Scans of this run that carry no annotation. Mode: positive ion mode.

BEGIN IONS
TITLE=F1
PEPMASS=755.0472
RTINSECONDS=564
117.092 100
505.338 85
447.297 82
186.125 72
175.135 71
389.254 71
563.379 71
621.426 60
679.467 52
737.506 48
157.104 44
233.175 38
184.075 35
331.213 32
564.382 30
157.121 29
622.423 25
313.198 23
503.323 22
448.298 21
738.509 19
445.283 18
680.468 18
371.242 17
244.167 17
81.034 17
291.215 16
387.239 16
END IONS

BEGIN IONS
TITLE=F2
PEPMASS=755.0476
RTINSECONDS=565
447.296 100
117.092 94
389.254 82
505.338 77
563.379 75
175.135 70
621.423 64
679.465 57
233.175 56
737.507 50
186.125 49
157.106 44
157.120 40
680.472 31
313.198 31
622.427 29
331.212 26
99.082 25
215.145 23
506.343 23
448.296 23
564.384 22
115.076 20
291.219 18
184.076 18
371.242 17
244.165 17
619.409 17
END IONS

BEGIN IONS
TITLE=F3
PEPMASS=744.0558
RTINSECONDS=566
117.092 100
505.337 87
447.296 85
389.254 79
175.134 72
563.378 69
621.420 53
233.176 50
679.468 49
737.507 40
115.076 35
331.211 34
157.123 32
186.125 28
313.201 28
371.242 26
157.106 24
99.082 24
448.298 21
561.361 18
506.343 16
619.407 16
738.512 16
564.384 16
108.088 16
390.255 15
680.470 15
503.322 15
END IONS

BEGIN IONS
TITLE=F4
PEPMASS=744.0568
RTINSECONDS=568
117.092 100
447.295 84
389.252 81
505.339 76
175.134 69
563.380 68
115.076 59
621.421 58
679.464 45
233.176 41
313.199 38
157.124 36
742.498 35
737.507 34
157.106 32
503.319 25
331.209 24
99.082 23
561.366 23
445.280 22
186.125 22
680.466 22
448.299 22
619.405 20
506.343 19
371.239 19
387.238 18
429.285 17
END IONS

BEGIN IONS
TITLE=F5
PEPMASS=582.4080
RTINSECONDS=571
582.408 100
558.015 3
173.154 3
115.112 3
337.105 2
241.186 2
429.289 1
END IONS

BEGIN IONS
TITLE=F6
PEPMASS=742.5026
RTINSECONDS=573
742.501 100
87.046 5
115.076 5
447.291 4
505.334 4
621.422 3
117.092 3
737.510 3
563.379 3
175.132 3
331.209 3
389.252 2
719.503 2
679.461 2
233.177 2
475.292 2
417.250 2
445.283 2
564.381 2
157.104 2
533.335 2
157.122 1
200.123 1
116.077 1
341.195 1
448.299 1
313.204 1
622.433 1
END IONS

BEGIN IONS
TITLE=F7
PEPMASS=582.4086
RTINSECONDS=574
582.408 100
558.018 4
115.111 2
END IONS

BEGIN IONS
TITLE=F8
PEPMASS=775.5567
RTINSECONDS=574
117.092 100
175.134 84
447.295 81
505.338 62
389.254 60
157.123 50
563.380 47
233.176 46
621.422 45
679.463 43
157.104 32
331.210 29
99.082 27
737.503 25
313.203 23
186.125 23
448.300 22
115.075 20
506.343 20
390.258 18
564.378 18
108.086 18
680.466 17
291.218 16
371.248 15
622.422 15
87.045 14
561.360 13
END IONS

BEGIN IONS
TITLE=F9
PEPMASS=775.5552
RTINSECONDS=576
117.092 100
447.296 83
175.134 81
505.339 73
389.254 71
621.423 64
563.379 62
233.175 47
679.465 45
737.510 35
115.076 35
157.123 35
186.126 29
157.105 25
331.210 25
313.199 24
448.300 21
99.081 20
680.464 20
564.386 19
390.257 19
506.339 18
371.241 17
622.430 17
503.321 16
738.513 14
81.033 14
291.218 13
END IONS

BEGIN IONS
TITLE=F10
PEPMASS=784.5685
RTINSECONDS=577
505.336 100
447.296 88
563.379 77
389.254 77
117.092 76
175.134 72
621.421 70
186.125 69
157.104 61
679.463 58
737.505 41
233.176 39
184.075 30
331.212 28
313.201 25
680.469 24
244.166 23
506.343 23
622.425 23
115.077 22
215.146 21
564.380 21
738.510 20
99.081 19
448.301 18
390.256 15
503.323 13
371.242 13
END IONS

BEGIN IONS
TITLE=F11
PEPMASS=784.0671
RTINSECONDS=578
447.296 100
505.338 92
117.092 81
389.253 76
175.133 73
563.381 68
679.465 67
621.421 65
157.122 50
186.125 43
737.509 42
233.175 40
157.107 36
115.076 30
215.146 29
313.200 24
184.074 24
564.385 23
622.432 23
331.210 22
371.240 21
680.469 21
99.082 20
506.339 18
448.299 17
244.167 16
738.507 16
390.254 15
END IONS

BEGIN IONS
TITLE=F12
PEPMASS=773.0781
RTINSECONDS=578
117.092 100
447.297 83
389.253 78
175.134 70
505.336 67
563.380 61
621.422 58
679.464 49
233.177 39
737.506 35
115.076 33
157.123 32
99.081 29
331.210 27
186.126 26
313.201 26
157.104 25
371.241 20
506.343 20
622.424 19
564.384 18
448.302 17
738.509 16
619.406 14
680.467 13
291.218 13
445.276 12
387.239 12
END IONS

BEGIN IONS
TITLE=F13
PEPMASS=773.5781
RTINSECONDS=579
117.092 100
447.296 97
175.134 85
389.253 82
505.336 80
563.379 75
621.421 66
679.467 56
737.506 51
115.077 50
157.106 43
233.176 42
157.122 36
771.521 34
186.125 33
772.025 31
331.213 29
313.199 28
448.295 27
99.081 27
622.428 25
564.385 24
619.404 22
506.344 19
561.363 19
738.509 18
390.255 17
680.466 17
END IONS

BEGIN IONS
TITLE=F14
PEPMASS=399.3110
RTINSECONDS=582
399.310 100
115.965 12
133.976 6
255.194 6
339.289 5
END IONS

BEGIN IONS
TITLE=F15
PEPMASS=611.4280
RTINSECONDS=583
611.429 100
609.343 6
173.157 2
423.365 2
309.277 2
313.278 1
END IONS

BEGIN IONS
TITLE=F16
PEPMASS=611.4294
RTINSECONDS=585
611.429 100
309.278 5
609.341 4
173.154 3
115.113 2
423.353 1
END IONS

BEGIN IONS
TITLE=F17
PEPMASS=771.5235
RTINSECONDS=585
771.522 100
117.092 7
175.131 6
87.046 5
505.337 5
115.075 5
679.467 5
157.122 4
233.176 4
749.021 4
737.507 4
389.255 4
621.422 4
417.252 4
563.374 3
447.293 3
313.199 3
475.291 3
445.279 3
186.125 3
677.453 2
99.083 2
371.246 2
387.233 2
533.330 2
157.101 2
101.100 2
591.366 2
END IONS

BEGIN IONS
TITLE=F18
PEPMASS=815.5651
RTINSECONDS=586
815.566 100
505.337 6
389.252 5
621.425 5
117.093 5
447.292 4
563.378 4
679.465 4
233.176 3
795.554 3
157.123 3
737.507 3
175.133 3
186.124 2
184.073 2
622.425 2
99.081 2
157.104 2
680.467 1
738.509 1
331.214 1
313.200 1
115.075 1
564.386 1
215.147 1
503.323 1
244.169 1
796.549 1
END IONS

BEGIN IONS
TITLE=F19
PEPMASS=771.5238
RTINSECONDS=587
771.522 100
175.137 8
505.336 6
87.047 6
447.293 5
115.078 4
679.457 4
563.377 4
117.091 3
737.496 3
533.332 3
677.449 3
749.053 3
99.081 3
387.236 3
313.196 3
417.248 3
108.088 3
445.286 2
157.124 2
475.278 2
503.327 2
END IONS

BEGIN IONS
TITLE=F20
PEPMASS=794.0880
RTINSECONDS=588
108.087 100
117.092 97
175.134 96
115.076 53
157.123 48
87.046 45
233.177 38
137.108 37
99.081 25
367.270 14
291.216 14
176.138 13
173.119 13
425.314 12
166.127 12
101.097 11
309.226 10
231.156 9
195.150 8
215.164 8
158.127 8
234.177 8
118.095 6
79.066 6
349.264 6
159.138 6
135.101 5
483.362 5
END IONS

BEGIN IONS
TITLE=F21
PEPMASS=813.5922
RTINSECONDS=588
447.295 100
505.334 89
175.134 86
621.423 74
563.380 73
117.092 70
389.255 62
186.125 51
679.464 51
737.511 45
795.549 38
233.175 38
157.121 30
99.082 29
506.341 26
680.466 25
291.217 22
115.076 22
564.383 21
273.189 21
738.508 20
313.199 20
796.552 19
215.146 18
371.243 18
503.318 17
622.427 15
331.214 15
END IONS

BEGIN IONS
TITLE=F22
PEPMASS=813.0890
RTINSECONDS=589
505.337 100
117.092 86
389.254 85
621.419 80
447.296 80
563.378 80
175.133 78
186.125 64
737.510 62
679.461 60
233.175 41
795.548 37
157.123 36
331.209 36
99.082 35
564.379 34
448.299 29
115.076 28
157.106 27
680.471 26
244.165 24
313.198 24
506.344 24
738.507 23
622.422 22
215.146 17
429.287 17
291.216 16
END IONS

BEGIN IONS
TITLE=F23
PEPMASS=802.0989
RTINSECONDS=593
800.544 100
117.092 55
447.294 49
389.252 48
175.134 45
505.335 42
563.380 35
679.467 34
621.423 30
737.506 29
233.176 26
115.077 24
157.123 21
795.545 18
331.210 18
157.105 16
186.125 16
99.081 13
680.467 12
622.432 12
313.201 12
371.242 11
448.297 10
561.365 9
445.282 9
738.515 9
796.554 9
291.219 9
END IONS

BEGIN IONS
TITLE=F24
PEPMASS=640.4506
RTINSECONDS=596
640.450 100
173.153 4
339.289 3
313.270 2
637.535 2
121.100 2
265.252 2
115.112 2
337.106 1
415.224 1
END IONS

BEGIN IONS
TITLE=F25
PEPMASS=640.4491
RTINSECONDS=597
640.448 100
339.292 5
115.112 3
313.273 3
135.119 3
325.196 3
637.538 3
247.244 2
109.103 2
340.301 2
337.113 2
END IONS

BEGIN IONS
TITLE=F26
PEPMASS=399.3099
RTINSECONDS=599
399.311 100
150.093 24
132.085 9
379.322 8
93.071 7
265.254 7
231.018 6
149.988 5
261.113 5
131.001 5
115.968 4
END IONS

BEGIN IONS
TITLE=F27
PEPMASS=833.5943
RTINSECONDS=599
117.092 100
447.294 81
389.254 66
505.339 59
563.380 59
175.135 58
679.465 51
621.421 51
737.505 48
233.177 41
157.121 34
157.105 33
115.077 27
186.124 27
795.551 24
99.081 23
448.301 23
108.087 21
680.460 20
622.426 19
291.215 18
738.507 18
564.382 18
331.212 18
137.107 17
313.200 17
796.554 15
87.047 15
END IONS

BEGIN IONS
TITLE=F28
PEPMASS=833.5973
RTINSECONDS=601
117.092 100
175.133 98
447.294 80
505.333 69
389.252 69
621.419 69
563.379 65
737.504 57
233.175 51
679.464 50
157.124 47
157.104 39
99.082 38
795.549 35
186.124 31
115.076 30
622.426 28
448.299 26
313.198 24
680.470 23
738.504 21
506.344 21
331.210 20
87.045 19
561.364 19
564.381 19
445.277 18
137.108 17
END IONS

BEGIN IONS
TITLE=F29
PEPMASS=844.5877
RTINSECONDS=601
844.589 100
505.336 6
447.296 6
621.420 5
563.378 5
117.091 5
679.466 5
389.254 4
175.134 4
737.504 3
186.124 3
795.549 3
157.103 3
506.338 2
331.212 2
233.171 2
622.425 2
680.470 2
157.123 2
448.298 2
796.552 1
564.381 1
738.514 1
115.077 1
99.082 1
273.191 1
291.216 1
390.258 1
END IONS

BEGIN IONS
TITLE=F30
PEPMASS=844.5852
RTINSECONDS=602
844.588 100
505.338 7
447.294 6
389.252 5
563.378 5
621.421 5
737.506 4
117.092 4
175.135 4
679.457 4
186.123 4
795.544 3
233.176 3
157.105 3
99.081 3
680.471 2
215.144 2
157.122 2
331.211 2
622.422 2
738.506 2
796.556 2
273.189 2
506.336 2
81.033 1
115.075 1
561.362 1
87.049 1
END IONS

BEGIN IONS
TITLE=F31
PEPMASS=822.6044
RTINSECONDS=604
117.092 100
108.086 68
175.133 63
87.045 44
157.122 43
115.076 43
233.174 38
99.081 31
137.108 21
166.129 20
367.273 15
291.223 10
176.137 9
101.098 9
309.230 9
251.187 8
173.118 7
204.155 7
425.318 6
483.359 5
215.166 5
234.176 5
349.254 5
195.149 5
159.136 4
101.057 4
417.248 4
158.124 4
END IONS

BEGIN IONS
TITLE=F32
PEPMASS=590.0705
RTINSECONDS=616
590.069 100
174.073 16
203.092 9
175.069 9
155.080 8
249.061 8
232.114 8
563.372 7
505.342 7
307.106 6
447.294 6
261.136 6
233.114 5
247.048 5
204.091 5
389.252 5
365.147 4
363.135 3
117.091 3
425.184 3
234.109 3
183.078 3
481.230 3
423.184 3
175.132 3
163.064 3
448.297 3
409.282 3
END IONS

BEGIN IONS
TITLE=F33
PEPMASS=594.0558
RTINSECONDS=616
590.739 100
591.072 74
590.404 32
591.407 28
174.072 23
447.292 14
505.335 14
307.106 13
249.061 13
264.268 13
247.050 13
365.149 13
563.385 11
539.271 10
289.097 10
591.737 10
232.113 10
175.070 9
236.238 9
305.086 9
203.092 8
423.190 8
209.033 8
389.247 8
590.070 8
251.058 7
425.189 7
331.216 7
END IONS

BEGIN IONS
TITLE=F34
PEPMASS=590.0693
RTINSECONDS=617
590.069 100
174.072 11
203.095 9
232.112 8
249.065 7
155.078 7
447.292 7
261.136 5
117.092 5
175.071 5
307.104 4
365.148 4
233.114 4
423.185 4
389.257 4
563.377 4
539.267 3
247.049 3
251.058 3
204.088 3
154.058 3
481.225 3
290.157 3
262.134 2
211.027 2
467.316 2
115.078 2
328.181 2
END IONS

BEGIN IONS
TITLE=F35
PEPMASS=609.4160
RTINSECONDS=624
609.417 100
232.113 7
447.295 6
505.334 5
117.092 5
174.076 4
563.377 4
389.261 4
307.105 4
249.065 3
365.148 3
233.113 3
313.276 3
409.274 3
380.253 3
481.231 3
247.054 3
496.333 3
423.193 2
467.311 2
203.091 2
438.789 2
290.160 2
261.132 2
467.818 2
525.358 2
539.272 2
607.446 2
END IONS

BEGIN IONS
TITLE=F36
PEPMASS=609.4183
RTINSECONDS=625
609.417 100
174.074 7
203.094 6
563.375 5
447.296 4
505.333 4
117.092 4
204.093 4
307.106 4
467.308 4
247.050 4
409.268 4
389.251 3
232.111 3
249.063 3
351.226 3
175.073 3
481.228 3
539.278 2
155.077 2
233.110 2
115.076 2
175.134 2
331.210 2
365.150 2
299.163 2
607.530 2
277.219 2
END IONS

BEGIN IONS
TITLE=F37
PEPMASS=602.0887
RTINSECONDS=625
599.469 100
317.208 62
600.470 54
447.293 29
389.252 27
409.267 24
505.335 24
438.290 23
380.248 16
467.316 15
175.133 15
380.746 14
174.072 13
319.224 13
157.105 13
496.333 13
563.377 13
467.822 12
117.094 12
351.223 10
318.217 10
371.245 9
233.176 9
496.831 9
365.146 9
115.076 9
87.045 7
599.404 7
END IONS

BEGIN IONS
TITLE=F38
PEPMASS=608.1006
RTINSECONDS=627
174.073 100
203.092 86
447.296 75
232.115 68
155.081 62
247.047 61
249.063 55
117.092 55
563.373 52
409.267 48
261.136 47
389.254 44
505.336 40
351.225 39
209.034 36
290.160 36
496.330 33
423.184 33
365.150 32
597.319 31
380.246 30
262.135 29
380.752 29
467.312 28
539.276 27
157.105 26
99.081 26
307.103 25
END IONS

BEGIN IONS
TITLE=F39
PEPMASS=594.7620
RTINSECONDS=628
108.087 100
117.092 83
175.133 59
87.046 53
115.076 49
157.124 46
505.337 45
389.253 43
447.294 41
137.108 39
233.174 37
563.376 36
166.128 28
99.082 25
79.066 21
331.211 20
195.149 17
487.323 17
506.340 15
390.254 15
564.379 14
371.242 13
81.033 13
313.203 13
255.157 12
429.282 12
186.126 12
157.104 10
END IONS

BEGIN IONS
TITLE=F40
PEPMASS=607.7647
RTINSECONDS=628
232.115 100
447.298 93
155.080 92
203.094 92
174.072 80
389.252 79
249.063 76
563.381 60
261.137 55
117.092 52
233.114 49
505.339 49
204.092 43
448.295 43
539.274 42
251.063 39
438.289 37
351.230 37
467.305 37
290.160 36
380.251 34
262.138 34
409.265 31
467.823 31
328.181 30
351.730 30
423.196 30
186.126 29
END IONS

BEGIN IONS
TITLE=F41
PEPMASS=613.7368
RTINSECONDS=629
610.423 100
610.084 60
610.757 58
174.074 45
209.033 28
563.378 27
249.062 23
232.116 22
203.093 21
247.046 21
505.334 21
597.314 21
609.747 20
611.097 19
447.291 18
175.069 18
307.107 17
261.135 16
155.080 16
117.090 15
423.195 15
251.059 14
365.141 14
211.029 14
233.112 13
389.254 13
481.229 12
541.266 11
END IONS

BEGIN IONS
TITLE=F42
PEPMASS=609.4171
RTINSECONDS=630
609.418 100
174.072 8
505.340 6
447.295 6
389.252 5
232.114 5
563.380 5
203.093 5
117.092 4
438.294 4
247.048 4
249.063 4
204.093 3
209.032 3
597.315 3
467.306 3
409.267 3
175.135 3
305.090 2
261.136 2
539.279 2
496.334 2
371.241 2
423.186 2
481.234 2
448.301 2
233.113 2
155.079 2
END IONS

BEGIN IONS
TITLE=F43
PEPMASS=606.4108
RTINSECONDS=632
232.114 100
447.293 87
505.332 81
174.072 75
203.091 68
117.091 67
155.078 58
261.133 51
563.378 50
438.289 49
233.114 47
331.210 47
389.246 46
249.062 46
313.198 45
467.312 44
496.325 43
175.132 43
448.289 41
525.359 38
175.073 38
157.103 36
233.171 36
323.256 34
481.228 33
438.789 32
409.775 31
496.836 27
END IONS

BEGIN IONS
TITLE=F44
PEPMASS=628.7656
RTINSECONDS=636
628.764 100
505.334 11
447.295 8
247.048 6
389.255 6
365.144 6
117.092 6
438.293 5
619.414 5
621.419 5
203.091 5
232.114 5
186.126 5
261.136 4
564.388 4
409.269 4
351.227 4
157.104 4
174.070 4
380.248 4
625.037 3
380.749 3
175.067 3
204.099 3
99.083 3
597.319 3
525.358 3
563.378 3
END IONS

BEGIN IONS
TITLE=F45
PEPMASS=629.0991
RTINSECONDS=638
629.099 100
447.297 8
174.072 7
438.291 6
621.422 6
389.250 6
117.092 6
563.375 4
505.342 4
232.114 4
175.132 4
467.312 3
233.113 3
115.075 3
380.243 3
313.200 3
496.329 3
186.126 3
203.092 3
307.101 3
249.064 3
423.187 3
365.148 3
448.295 2
351.222 2
496.841 2
204.092 2
209.031 2
END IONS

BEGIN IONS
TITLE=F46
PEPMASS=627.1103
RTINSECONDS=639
624.036 100
625.040 16
623.032 13
542.012 9
447.296 9
389.248 8
621.420 7
505.332 7
155.080 5
203.096 5
563.375 5
380.244 5
174.073 4
232.116 4
409.270 4
438.294 4
525.353 4
496.331 4
99.083 4
560.022 3
467.808 3
479.998 3
END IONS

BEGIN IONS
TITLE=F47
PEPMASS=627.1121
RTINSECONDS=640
624.037 100
625.039 14
447.297 12
623.032 9
563.379 7
621.420 7
389.252 7
505.337 7
174.073 7
203.094 6
438.288 6
542.012 6
409.269 5
496.334 5
117.092 5
204.092 5
467.312 5
232.113 5
380.246 4
438.786 4
479.995 4
409.772 4
261.136 4
175.135 4
233.113 4
371.244 4
477.998 4
155.079 4
END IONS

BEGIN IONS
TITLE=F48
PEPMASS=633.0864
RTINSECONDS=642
629.433 100
629.767 94
630.101 56
174.073 30
249.064 22
209.030 18
621.424 17
365.144 16
232.115 15
307.103 15
563.375 15
629.096 14
481.237 13
630.430 12
389.252 11
247.047 11
447.291 11
261.137 10
117.092 10
597.313 10
309.097 10
203.092 9
423.189 9
539.275 9
622.424 8
99.082 8
505.338 8
175.067 7
END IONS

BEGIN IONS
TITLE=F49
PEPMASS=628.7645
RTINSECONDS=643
628.763 100
621.420 8
447.296 7
505.335 6
563.380 5
389.253 5
232.114 4
174.071 4
249.063 4
438.295 4
117.092 3
380.249 3
175.135 3
331.212 3
496.329 3
409.268 3
203.093 3
261.138 3
365.147 3
467.309 2
371.245 2
351.228 2
313.201 2
525.352 2
290.158 2
233.175 2
157.123 2
539.269 2
END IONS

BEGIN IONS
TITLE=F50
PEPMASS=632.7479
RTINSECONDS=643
629.433 100
629.767 72
629.098 58
630.099 26
203.094 11
249.064 11
174.072 10
365.144 9
630.442 8
621.418 8
563.380 8
232.116 7
423.189 7
307.105 7
209.030 6
597.316 6
389.254 6
247.048 5
261.132 5
447.295 5
539.272 5
505.334 4
628.760 4
207.017 4
367.148 4
622.421 3
425.192 3
305.091 3
END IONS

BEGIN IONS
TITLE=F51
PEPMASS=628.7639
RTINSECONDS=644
628.763 100
447.294 8
621.423 6
389.250 6
563.377 5
505.335 5
174.073 5
409.268 5
117.092 4
232.115 4
313.197 4
233.110 3
438.291 3
203.094 3
261.136 3
175.069 3
622.423 3
467.310 3
249.060 3
496.334 3
307.106 3
380.246 3
175.134 3
186.124 2
157.104 2
209.028 2
448.296 2
115.077 2
END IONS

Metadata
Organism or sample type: Homo sapiens
Instrument: maXis
Preparation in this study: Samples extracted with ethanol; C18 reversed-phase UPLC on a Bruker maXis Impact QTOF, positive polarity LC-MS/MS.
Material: feces
Method: C18 RP-UPLC maXis Impact positive mode
Clinical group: healthy late preterm infant
